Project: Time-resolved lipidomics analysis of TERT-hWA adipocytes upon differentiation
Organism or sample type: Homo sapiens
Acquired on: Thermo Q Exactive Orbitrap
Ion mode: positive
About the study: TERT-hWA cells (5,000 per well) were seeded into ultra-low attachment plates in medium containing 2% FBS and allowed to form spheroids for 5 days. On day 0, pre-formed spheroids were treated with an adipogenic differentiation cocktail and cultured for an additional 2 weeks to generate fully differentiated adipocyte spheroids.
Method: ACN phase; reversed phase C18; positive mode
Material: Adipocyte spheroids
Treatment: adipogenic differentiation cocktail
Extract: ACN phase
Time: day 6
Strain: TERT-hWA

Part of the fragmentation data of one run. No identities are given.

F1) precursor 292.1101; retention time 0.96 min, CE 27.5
(262.0633 36)
(277.0868 33)
(292.1104 1000)

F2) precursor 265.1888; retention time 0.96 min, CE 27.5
(80.9485 17)
(181.0651 15)
(191.1047 7)
(265.1891 1000)

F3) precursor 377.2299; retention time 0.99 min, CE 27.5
(80.9485 59)
(82.9455 54)
(89.0605 30)
(97.0072 58)
(100.8753 17)
(107.0708 16)
(127.1364 17)
(140.9343 17)
(179.0423 16)
(192.9846 17)
(195.1226 20)
(209.1155 31)
(211.1772 16)
(220.8121 16)
(359.1839 22)
(377.2305 1000)

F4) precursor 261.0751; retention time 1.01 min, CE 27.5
(60.9745 273)
(67.9137 216)
(80.9485 623)
(82.9456 1000)
(97.0056 532)
(97.0084 616)
(129.0549 269)
(173.0964 651)
(176.9502 761)
(234.0077 430)
(243.1014 782)
(245.1332 253)
(261.0753 499)

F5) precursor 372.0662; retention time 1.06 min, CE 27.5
(51.0061 51)
(51.9604 55)
(80.9485 172)
(82.9456 94)
(86.8948 49)
(97.0081 121)
(98.9848 1000)
(144.0371 47)
(158.9659 52)
(159.0420 146)
(170.7920 54)
(174.9926 697)
(201.1205 51)
(235.0506 139)
(251.0005 209)
(327.0791 64)
(335.0644 55)

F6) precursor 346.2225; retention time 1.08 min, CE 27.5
(63.9488 178)
(73.8821 184)
(76.9717 171)
(79.0539 180)
(82.9457 281)
(97.0068 599)
(98.9847 1000)
(112.1000 288)
(113.0602 396)
(172.9558 471)
(174.9531 412)
(174.9927 235)
(175.9561 419)
(286.1260 256)
(294.7310 227)
(328.3672 216)

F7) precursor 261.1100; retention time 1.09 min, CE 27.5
(58.0701 39)
(63.9653 40)
(71.0863 39)
(80.9380 48)
(80.9485 152)
(82.9456 249)
(93.0705 60)
(95.0863 44)
(97.0081 140)
(134.1079 41)
(143.8258 42)
(170.9453 42)
(173.0965 89)
(174.9531 264)
(176.9505 56)
(192.9637 65)
(261.1107 1000)

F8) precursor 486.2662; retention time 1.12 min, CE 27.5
(59.0500 30)
(80.9486 127)
(82.9459 22)
(89.0606 28)
(97.0067 58)
(119.0860 1000)
(135.0807 22)
(138.9069 21)
(196.8655 59)
(254.8241 70)
(441.2103 31)

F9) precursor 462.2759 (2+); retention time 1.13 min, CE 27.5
(64.2043 36)
(65.0821 33)
(65.9611 411)
(65.9632 58)
(69.0343 35)
(75.3742 38)
(79.8310 36)
(80.9485 88)
(81.5018 34)
(82.9456 46)
(97.0054 61)
(97.0086 69)
(112.8962 42)
(119.0860 1000)
(120.0893 643)
(121.0926 98)
(135.0807 214)
(136.0842 143)
(147.0652 48)
(211.0171 35)
(213.7262 33)
(216.6730 38)
(216.9223 44)
(250.6557 39)
(278.8932 36)
(293.3325 41)
(359.0291 94)
(417.2192 85)
(786.4045 51)
(880.4474 50)

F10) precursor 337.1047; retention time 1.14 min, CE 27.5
(51.9633 20)
(80.9486 191)
(82.9456 78)
(89.9015 22)
(90.9772 28)
(97.0053 33)
(97.0083 73)
(249.1685 25)
(337.1052 1000)

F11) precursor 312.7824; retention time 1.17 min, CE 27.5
(57.0708 33)
(59.0500 26)
(80.9486 965)
(82.9456 27)
(91.0549 1000)
(95.0862 21)
(97.0076 53)
(138.9067 84)
(149.0237 376)
(159.0208 48)
(175.8770 20)
(191.0705 28)
(196.8658 90)
(209.0813 48)
(215.0835 84)
(219.0785 24)
(262.8273 20)
(275.1411 27)

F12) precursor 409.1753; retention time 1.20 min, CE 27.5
(164.9208 7)
(409.1758 1000)
